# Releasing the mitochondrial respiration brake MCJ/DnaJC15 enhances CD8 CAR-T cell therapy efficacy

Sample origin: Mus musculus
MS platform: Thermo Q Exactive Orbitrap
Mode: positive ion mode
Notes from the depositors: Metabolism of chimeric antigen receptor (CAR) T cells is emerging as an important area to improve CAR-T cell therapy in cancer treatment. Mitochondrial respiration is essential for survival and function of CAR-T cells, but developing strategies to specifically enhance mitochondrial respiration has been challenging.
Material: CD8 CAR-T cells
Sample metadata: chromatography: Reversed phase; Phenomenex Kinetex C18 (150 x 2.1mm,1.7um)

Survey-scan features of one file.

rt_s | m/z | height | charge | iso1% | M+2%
126 | 763.595 | 5.7e4 | - | - | -
126 | 704.450 | 5.7e4 | - | - | -
126 | 773.554 | 5.7e4 | - | - | -
126 | 797.553 | 5.4e4 | - | - | -
126 | 135.081 | 5.4e4 | - | - | -
126 | 862.544 | 5.2e4 | - | - | -
126 | 566.304 | 5.1e4 | - | - | -
126 | 85.395 | 5.0e4 | - | - | -
126 | 148.019 | 4.7e4 | - | - | -
126 | 652.419 | 4.6e4 | - | - | -
126 | 225.185 | 4.0e4 | - | - | -
126 | 743.579 | 2.3e5 | - | - | -
126 | 706.539 | 1.6e5 | - | - | -
126 | 811.670 | 1.1e5 | - | - | -
126 | 746.607 | 7.5e4 | - | - | -
126 | 308.243 | 6.3e4 | - | - | -
126 | 136.062 | 5.5e4 | - | - | -
126 | 348.326 | 5.4e4 | - | - | -
126 | 115.076 | 5.2e4 | - | - | -
126 | 662.439 | 4.0e4 | - | - | -
126 | 295.227 | 7.5e5 | 1 | 20 | -
126 | 279.093 | 5.4e5 | 1 | 20 | -
126 | 151.112 | 2.0e5 | - | - | -
126 | 732.610 | 1.5e5 | - | - | -
126 | 258.279 | 1.4e5 | - | - | -
126 | 109.065 | 1.4e5 | - | - | -
126 | 259.094 | 1.3e5 | - | - | -
126 | 256.300 | 1.0e5 | - | - | -
126 | 329.316 | 9.1e4 | - | - | -
126 | 228.269 | 8.4e4 | - | - | -
126 | 277.216 | 7.7e4 | - | - | -
126 | 123.081 | 5.5e4 | - | - | -
126 | 355.278 | 5.5e4 | - | - | -
126 | 213.185 | 4.7e4 | - | - | -
126 | 244.191 | 4.5e4 | - | - | -
126 | 165.127 | 4.1e4 | - | - | -
126 | 130.905 | 3.9e4 | - | - | -
126 | 353.230 | 7.7e5 | - | - | -
126 | 313.237 | 5.3e5 | - | - | -
126 | 338.217 | 2.8e5 | - | - | -
126 | 344.289 | 1.8e5 | - | - | -
126 | 229.144 | 1.8e5 | - | - | -
126 | 199.180 | 9.9e4 | - | - | -
126 | 348.274 | 5.5e4 | - | - | -
126 | 237.149 | 5.4e4 | - | - | -
126 | 376.306 | 5.3e4 | - | - | -
126 | 652.382 | 5.1e4 | - | - | -
126 | 598.372 | 4.7e4 | - | - | -
127 | 251.125 | 2.2e5 | - | - | -
127 | 346.310 | 7.6e4 | - | - | -
127 | 445.372 | 6.4e4 | - | - | -
127 | 327.216 | 5.7e4 | - | - | -
127 | 287.237 | 3.9e4 | - | - | -
127 | 798.565 | 1.5e5 | - | - | -
127 | 272.258 | 1.4e5 | - | - | -
127 | 277.180 | 1.3e5 | - | - | -
127 | 192.138 | 1.2e5 | - | - | -
127 | 197.154 | 8.3e4 | - | - | -
127 | 788.673 | 6.3e4 | - | - | -
127 | 666.398 | 5.1e4 | - | - | -
127 | 518.288 | 5.0e4 | - | - | -
127 | 112.520 | 4.9e4 | - | - | -
127 | 84.081 | 1.2e5 | - | - | -
127 | 824.581 | 5.8e4 | - | - | -
127 | 386.254 | 5.6e4 | - | - | -
127 | 165.091 | 5.1e4 | - | - | -
127 | 300.290 | 5.3e5 | 1 | 25 | -
127 | 348.202 | 1.8e5 | - | - | -
127 | 139.112 | 1.2e5 | - | - | -
127 | 340.357 | 8.0e4 | - | - | -
127 | 782.483 | 6.9e4 | - | - | -
127 | 235.169 | 5.5e4 | - | - | -
128 | 151.075 | 2.3e5 | - | - | -
128 | 282.279 | 2.3e5 | - | - | -
128 | 225.149 | 1.2e5 | - | - | -
128 | 558.422 | 4.6e4 | - | - | -
128 | 198.149 | 3.9e4 | - | - | -
128 | 304.175 | 8.5e5 | 1 | 16 | -
128 | 309.131 | 4.9e5 | - | - | -
128 | 277.201 | 3.1e5 | 1 | 13 | -
128 | 299.183 | 2.7e5 | - | - | -
128 | 294.228 | 2.6e5 | - | - | -
128 | 311.185 | 1.7e5 | - | - | -
128 | 113.060 | 1.6e5 | - | - | -
128 | 287.149 | 1.2e5 | - | - | -
128 | 718.575 | 9.2e4 | 1 | 44 | -
128 | 724.529 | 4.1e4 | - | - | -
128 | 331.002 | 8.1e5 | 1 | 9 | 10
128 | 171.138 | 3.0e5 | 1 | 14 | -
128 | 251.000 | 2.4e5 | - | - | -
128 | 664.419 | 5.9e4 | - | - | -
128 | 798.033 | 4.8e4 | - | - | -
128 | 813.620 | 4.6e4 | - | - | -
128 | 239.201 | 4.5e4 | - | - | -
128 | 224.989 | 4.3e4 | - | - | -
129 | 225.196 | 8.5e4 | - | - | -
129 | 293.232 | 4.9e4 | - | - | -
129 | 354.285 | 4.6e4 | - | - | -
129 | 341.251 | 4.5e4 | - | - | -
129 | 242.211 | 4.0e4 | - | - | -
129 | 374.327 | 7.9e5 | 1 | 22 | -
129 | 419.302 | 3.1e5 | 1 | 28 | -
129 | 252.997 | 1.6e5 | - | - | -
129 | 372.311 | 1.1e5 | - | - | -
129 | 702.545 | 9.8e4 | - | - | -
129 | 414.216 | 9.3e4 | - | - | -
129 | 254.211 | 8.1e4 | - | - | -
129 | 773.494 | 7.9e4 | - | - | -
129 | 253.180 | 7.6e4 | - | - | -
129 | 748.528 | 6.5e4 | - | - | -
129 | 241.180 | 6.4e4 | - | - | -
129 | 449.349 | 5.7e4 | - | - | -
129 | 405.239 | 5.6e4 | - | - | -
129 | 646.409 | 4.5e4 | - | - | -
129 | 874.581 | 3.9e4 | - | - | -
129 | 221.154 | 5.6e4 | - | - | -
129 | 300.186 | 5.5e4 | - | - | -
129 | 688.455 | 5.2e4 | - | - | -
129 | 310.134 | 5.2e4 | - | - | -
129 | 538.351 | 4.6e4 | - | - | -
129 | 396.332 | 4.5e4 | - | - | -
129 | 202.078 | 1.1e6 | - | - | -
129 | 332.207 | 1.2e5 | - | - | -
129 | 426.300 | 9.2e4 | - | - | -
129 | 484.385 | 5.6e4 | - | - | -
129 | 440.358 | 5.5e4 | - | - | -
129 | 430.748 | 5.0e4 | - | - | -
129 | 198.185 | 4.1e4 | - | - | -
129 | 226.123 | 3.8e4 | - | - | -
130 | 271.188 | 2.5e5 | 1 | 18 | -
130 | 235.133 | 1.8e5 | - | - | -
130 | 322.259 | 9.4e4 | - | - | -
130 | 396.259 | 6.4e4 | - | - | -
130 | 317.136 | 5.9e4 | - | - | -
130 | 882.495 | 5.8e4 | - | - | -
130 | 86.285 | 5.2e4 | - | - | -
130 | 554.346 | 5.1e4 | - | - | -
130 | 253.216 | 4.5e4 | - | - | -
130 | 159.006 | 4.4e4 | - | - | -
130 | 203.146 | 4.3e4 | - | - | -
130 | 432.238 | 4.2e4 | - | - | -
130 | 249.206 | 3.9e5 | 1 | 17 | -
130 | 295.190 | 3.7e5 | - | - | -
130 | 277.143 | 1.3e5 | - | - | -
130 | 177.055 | 9.9e4 | - | - | -
130 | 90.008 | 9.3e4 | - | - | -
130 | 211.169 | 8.9e4 | - | - | -
130 | 237.185 | 6.6e4 | - | - | -
130 | 294.264 | 6.0e4 | - | - | -
130 | 266.233 | 5.7e4 | - | - | -
130 | 284.295 | 5.2e4 | - | - | -
130 | 795.609 | 4.2e4 | - | - | -
130 | 240.196 | 2.7e5 | - | - | -
130 | 316.285 | 8.3e4 | - | - | -
130 | 400.269 | 8.2e4 | - | - | -
130 | 111.522 | 7.4e4 | - | - | -
130 | 228.269 | 6.1e4 | - | - | -
130 | 177.127 | 5.6e4 | - | - | -
130 | 131.904 | 3.8e4 | - | - | -
130 | 172.170 | 3.4e5 | - | - | -
130 | 255.195 | 1.1e5 | - | - | -
130 | 265.141 | 9.9e4 | - | - | -
130 | 243.159 | 9.4e4 | - | - | -
130 | 796.580 | 5.2e4 | - | - | -
131 | 149.023 | 1.3e5 | - | - | -
131 | 391.306 | 1.1e5 | - | - | -
131 | 378.212 | 5.8e4 | - | - | -
131 | 227.201 | 4.6e4 | - | - | -
131 | 438.343 | 4.4e4 | - | - | -
131 | 219.138 | 4.3e4 | - | - | -
131 | 315.120 | 4.3e4 | - | - | -
131 | 217.122 | 4.2e4 | - | - | -
131 | 173.154 | 3.8e4 | - | - | -
131 | 109.101 | 3.8e4 | - | - | -
131 | 113.071 | 4.7e5 | - | - | -
131 | 99.056 | 1.4e5 | - | - | -
131 | 233.154 | 8.4e4 | - | - | -
131 | 103.081 | 7.6e4 | - | - | -
131 | 373.295 | 7.5e4 | - | - | -
131 | 398.327 | 7.0e4 | - | - | -
131 | 183.174 | 5.1e4 | - | - | -
131 | 793.594 | 4.3e4 | - | - | -
131 | 546.354 | 4.0e4 | - | - | -
131 | 741.527 | 3.8e4 | - | - | -
131 | 258.279 | 4.4e5 | 1 | 20 | -
131 | 783.535 | 7.6e4 | - | - | -
131 | 498.400 | 6.8e4 | - | - | -
131 | 223.096 | 5.9e4 | - | - | -
131 | 365.299 | 4.8e4 | - | - | -
131 | 636.424 | 4.1e4 | - | - | -
131 | 77.999 | 4.0e4 | - | - | -
131 | 75.100 | 4.8e4 | - | - | -
131 | 870.549 | 4.3e4 | - | - | -
132 | 179.107 | 7.7e5 | 1 | 12 | -
132 | 305.172 | 5.5e4 | - | - | -
132 | 173.173 | 4.4e4 | - | - | -
132 | 103.081 | 1.1e5 | - | - | -
132 | 454.374 | 9.0e4 | - | - | -
132 | 153.127 | 8.1e4 | - | - | -
132 | 90.008 | 8.0e4 | - | - | -
